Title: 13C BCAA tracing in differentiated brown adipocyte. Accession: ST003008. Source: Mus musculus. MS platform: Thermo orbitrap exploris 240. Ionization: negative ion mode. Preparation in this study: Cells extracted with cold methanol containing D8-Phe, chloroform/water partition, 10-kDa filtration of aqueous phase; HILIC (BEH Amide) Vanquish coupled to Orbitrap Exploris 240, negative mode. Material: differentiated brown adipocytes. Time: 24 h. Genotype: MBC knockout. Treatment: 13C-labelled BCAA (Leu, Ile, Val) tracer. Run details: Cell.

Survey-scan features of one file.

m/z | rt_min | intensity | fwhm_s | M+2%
100.0040 | 4.62 | 1.2e5 | 52 | -
205.0710 | 4.63 | 1.0e6 | 3 | -
106.0502 | 4.63 | 9.1e5 | 3 | -
98.0248 | 4.63 | 3.9e5 | 14 | -
119.9470 | 4.63 | 3.1e5 | 7 | -
202.0739 | 4.63 | 2.7e5 | 8 | -
204.0746 | 4.63 | 2.7e5 | 3 | -
167.0488 | 4.63 | 2.2e5 | 4 | -
201.0578 | 4.63 | 1.3e5 | 3 | -
265.0428 | 4.63 | 1.1e5 | 4 | -
92.0344 | 4.63 | 1.1e5 | 4 | -
219.0673 | 4.63 | 9.7e4 | 3 | -
296.0737 | 4.65 | 1.3e5 | 7 | -
170.8333 | 4.65 | 7.9e4 | 22 | -
526.1657 | 4.66 | 4.8e5 | 7 | 4
124.9841 | 4.66 | 1.5e5 | 19 | -
102.0278 | 4.66 | 7.7e4 | 24 | -
251.0746 | 4.67 | 1.0e5 | 17 | -
129.0306 | 4.67 | 9.2e4 | 8 | -
597.3052 | 4.70 | 1.8e5 | 5 | -
127.0013 | 4.70 | 8.4e4 | 11 | -
242.0784 | 4.72 | 3.7e5 | 5 | -
91.0311 | 4.73 | 1.7e5 | 8 | -
192.9586 | 4.73 | 1.3e5 | 16 | -
571.2899 | 4.74 | 1.1e5 | 4 | -
243.0623 | 4.76 | 1.0e6 | 4 | -
306.0583 | 4.76 | 2.9e5 | 5 | -
569.2738 | 4.76 | 1.1e5 | 4 | -
182.9887 | 4.76 | 1.0e5 | 88 | -
328.0402 | 4.76 | 9.7e4 | 4 | -
190.0722 | 4.77 | 1.7e5 | 5 | -
126.0197 | 4.78 | 1.2e5 | 9 | -
318.1044 | 4.78 | 7.8e4 | 7 | -
299.0064 | 4.80 | 1.8e5 | 12 | -
229.0079 | 4.81 | 8.1e4 | 9 | -
185.0126 | 4.83 | 9.4e5 | 3 | -
88.0040 | 4.83 | 1.5e5 | 3 | -
147.0767 | 4.83 | 8.8e4 | 8 | -
183.0159 | 4.83 | 8.2e4 | 6 | -
305.0564 | 4.84 | 2.4e5 | 20 | -
194.9059 | 4.84 | 2.4e5 | 5 | -
368.0515 | 4.84 | 1.7e5 | 6 | 11
321.0917 | 4.84 | 1.5e5 | 3 | -
235.9537 | 4.84 | 7.8e4 | 19 | -
99.0064 | 4.86 | 1.1e5 | 16 | -
116.9725 | 4.88 | 9.3e4 | 26 | -
197.0430 | 4.91 | 6.3e5 | 29 | -
170.0239 | 4.91 | 8.6e4 | 36 | -
87.0200 | 4.94 | 6.5e5 | 3 | -
190.0722 | 4.94 | 4.2e5 | 3 | -
209.9492 | 4.94 | 1.4e5 | 5 | -
164.0664 | 4.94 | 1.1e5 | 6 | -
404.0640 | 4.94 | 7.5e4 | 8 | -
246.0749 | 4.95 | 4.5e5 | 6 | -
160.0616 | 4.95 | 3.2e5 | 4 | -
202.0725 | 4.95 | 2.8e5 | 7 | -
202.0735 | 4.95 | 2.7e5 | 3 | -
162.0683 | 4.95 | 1.5e5 | 4 | -
117.0194 | 4.95 | 8.9e4 | 38 | -
276.0661 | 4.95 | 8.5e4 | 10 | -
275.0345 | 4.95 | 7.9e4 | 9 | -
221.0124 | 4.95 | 6.9e4 | 4 | -
261.0552 | 4.97 | 6.0e5 | 11 | 13
186.0456 | 4.97 | 5.9e5 | 4 | 42
202.0832 | 4.97 | 3.0e5 | 7 | -
189.0577 | 4.97 | 2.9e5 | 3 | -
123.9021 | 4.97 | 2.9e5 | 12 | -
261.0414 | 4.97 | 2.2e5 | 4 | -
322.0612 | 4.97 | 2.0e5 | 7 | -
150.0157 | 4.97 | 2.0e5 | 7 | -
294.0404 | 4.97 | 1.7e5 | 5 | -
125.9004 | 4.97 | 1.3e5 | 16 | -
273.0666 | 4.97 | 1.3e5 | 7 | 12
351.1322 | 4.97 | 1.3e5 | 4 | -
202.0706 | 4.97 | 1.3e5 | 7 | -
344.1347 | 4.97 | 1.3e5 | 7 | -
204.0641 | 4.97 | 1.2e5 | 5 | -
213.0517 | 4.97 | 1.2e5 | 7 | -
336.0623 | 4.97 | 1.2e5 | 6 | -
390.1433 | 4.97 | 1.2e5 | 3 | -
154.0891 | 4.97 | 1.1e5 | 4 | -
324.0510 | 4.97 | 1.1e5 | 17 | -
222.0304 | 4.97 | 1.1e5 | 6 | -
325.0891 | 4.97 | 1.0e5 | 11 | -
170.1094 | 4.97 | 9.4e4 | 4 | -
103.0037 | 4.97 | 9.1e4 | 38 | -
303.0967 | 4.97 | 8.7e4 | 4 | -
260.0595 | 4.97 | 8.2e4 | 4 | -
341.0322 | 4.97 | 8.1e4 | 5 | -
262.0488 | 4.97 | 8.1e4 | 7 | -
321.0514 | 4.97 | 7.7e4 | 11 | -
208.9346 | 4.97 | 7.6e4 | 5 | -
256.0941 | 4.97 | 7.6e4 | 6 | -
132.8679 | 4.97 | 7.4e4 | 11 | -
263.0385 | 4.97 | 7.2e4 | 4 | -
195.0411 | 4.97 | 7.1e4 | 6 | -
204.0860 | 4.98 | 5.2e5 | 4 | -
330.1161 | 4.98 | 2.8e5 | 4 | -
114.9363 | 4.98 | 2.0e5 | 16 | -
203.0851 | 4.98 | 1.7e5 | 3 | -
288.0604 | 4.98 | 1.5e5 | 4 | -
254.1252 | 4.98 | 1.3e5 | 5 | -
249.0493 | 4.98 | 1.2e5 | 9 | -
202.0885 | 4.98 | 8.8e4 | 5 | -
116.9345 | 4.98 | 8.6e4 | 12 | -
306.0836 | 4.98 | 8.5e4 | 8 | -
147.9466 | 4.98 | 8.4e4 | 11 | -
125.8991 | 4.98 | 7.6e4 | 13 | -
155.0018 | 4.99 | 6.5e5 | 45 | -
130.0510 | 4.99 | 6.2e5 | 4 | 8
256.0595 | 4.99 | 4.3e5 | 5 | 40
183.0159 | 4.99 | 1.2e5 | 3 | -
201.0882 | 5.04 | 1.1e5 | 7 | -
163.0716 | 5.05 | 8.7e5 | 3 | -
278.1193 | 5.05 | 1.4e5 | 5 | -
162.0683 | 5.05 | 9.3e4 | 4 | -
86.0247 | 5.05 | 8.9e4 | 11 | -
216.0878 | 5.06 | 9.4e5 | 3 | -
135.1042 | 5.06 | 6.0e5 | 3 | 7
383.1305 | 5.06 | 4.3e5 | 5 | -
279.0836 | 5.06 | 2.7e5 | 3 | -
285.0941 | 5.06 | 2.5e5 | 5 | -
294.0971 | 5.06 | 2.4e5 | 5 | -
282.0845 | 5.06 | 2.3e5 | 4 | -
356.1114 | 5.06 | 1.2e5 | 5 | 36
212.0905 | 5.06 | 9.7e4 | 5 | -
146.0282 | 5.06 | 9.5e4 | 5 | -
316.1711 | 5.06 | 8.5e4 | 4 | -
258.0751 | 5.06 | 8.3e4 | 5 | -
288.0768 | 5.06 | 8.3e4 | 4 | -
234.0845 | 5.06 | 7.5e4 | 4 | -
232.0955 | 5.06 | 7.2e4 | 3 | -
222.0983 | 5.06 | 7.0e4 | 4 | -
179.0561 | 5.08 | 5.4e5 | 15 | -
146.0459 | 5.08 | 3.1e5 | 4 | -
116.9286 | 5.08 | 1.6e5 | 8 | -
376.0996 | 5.08 | 7.6e4 | 6 | -
136.1110 | 5.08 | 7.3e4 | 3 | -
161.0091 | 5.09 | 1.7e5 | 5 | -
113.0245 | 5.10 | 8.5e4 | 14 | -
330.1158 | 5.12 | 6.0e5 | 5 | -
303.0966 | 5.12 | 1.8e5 | 5 | -
152.9959 | 5.12 | 1.4e5 | 3 | -
160.0615 | 5.13 | 4.5e5 | 3 | -
218.0950 | 5.13 | 4.2e5 | 8 | -
445.1998 | 5.15 | 1.0e6 | 3 | -
318.0289 | 5.15 | 7.5e5 | 4 | -
398.1666 | 5.15 | 5.2e5 | 5 | -
332.0966 | 5.15 | 4.4e5 | 3 | -
203.0743 | 5.15 | 4.3e5 | 3 | -
203.0857 | 5.15 | 3.6e5 | 9 | -
376.0923 | 5.15 | 2.8e5 | 8 | -
444.2036 | 5.15 | 2.8e5 | 3 | -
363.1405 | 5.15 | 2.6e5 | 4 | -
321.0810 | 5.15 | 2.1e5 | 8 | -
382.1093 | 5.15 | 2.0e5 | 9 | -
475.1699 | 5.15 | 2.0e5 | 3 | -
544.1739 | 5.15 | 1.8e5 | 3 | -
179.0381 | 5.15 | 1.6e5 | 37 | -
435.1985 | 5.15 | 1.6e5 | 3 | -
379.1721 | 5.15 | 1.5e5 | 4 | -
319.0551 | 5.15 | 1.5e5 | 8 | -
535.1820 | 5.15 | 1.5e5 | 3 | -
700.2901 | 5.15 | 1.5e5 | 3 | -
282.0967 | 5.15 | 1.4e5 | 8 | -
135.0506 | 5.15 | 1.3e5 | 45 | -
517.1547 | 5.15 | 1.3e5 | 3 | -
541.1991 | 5.15 | 1.2e5 | 4 | -
538.1566 | 5.15 | 1.2e5 | 3 | -
194.0458 | 5.15 | 1.0e5 | 7 | -
316.0717 | 5.15 | 1.0e5 | 8 | -
406.1521 | 5.15 | 1.0e5 | 3 | -
398.0832 | 5.15 | 9.6e4 | 8 | -
694.2716 | 5.15 | 9.6e4 | 3 | -
458.0957 | 5.15 | 9.2e4 | 8 | -
560.1478 | 5.15 | 8.5e4 | 3 | -
218.0881 | 5.15 | 8.4e4 | 3 | -
298.0298 | 5.15 | 8.2e4 | 8 | -
201.0710 | 5.15 | 8.1e4 | 3 | -
617.1859 | 5.15 | 7.5e4 | 3 | -
221.1112 | 5.15 | 7.3e4 | 3 | -
319.0289 | 5.15 | 6.8e4 | 6 | -
428.1772 | 5.16 | 3.0e5 | 7 | -
316.0807 | 5.16 | 2.2e5 | 8 | -
385.0725 | 5.16 | 2.2e5 | 8 | -
218.1143 | 5.16 | 1.2e5 | 8 | -
242.0783 | 5.16 | 1.0e5 | 11 | -
306.1308 | 5.16 | 9.1e4 | 8 | -
218.0840 | 5.16 | 8.6e4 | 5 | -
156.9123 | 5.16 | 7.5e4 | 93 | -
75.0088 | 5.17 | 4.3e5 | 7 | -
187.0420 | 5.17 | 2.9e5 | 6 | -
272.0625 | 5.19 | 7.4e5 | 4 | -
245.0434 | 5.19 | 3.8e5 | 4 | -
247.0405 | 5.19 | 1.3e5 | 7 | -
209.0668 | 5.19 | 7.7e4 | 6 | -
445.1998 | 5.22 | 7.9e5 | 3 | -
202.0836 | 5.22 | 5.7e5 | 4 | -
134.8947 | 5.22 | 2.3e5 | 7 | -
308.0560 | 5.22 | 1.8e5 | 15 | 22
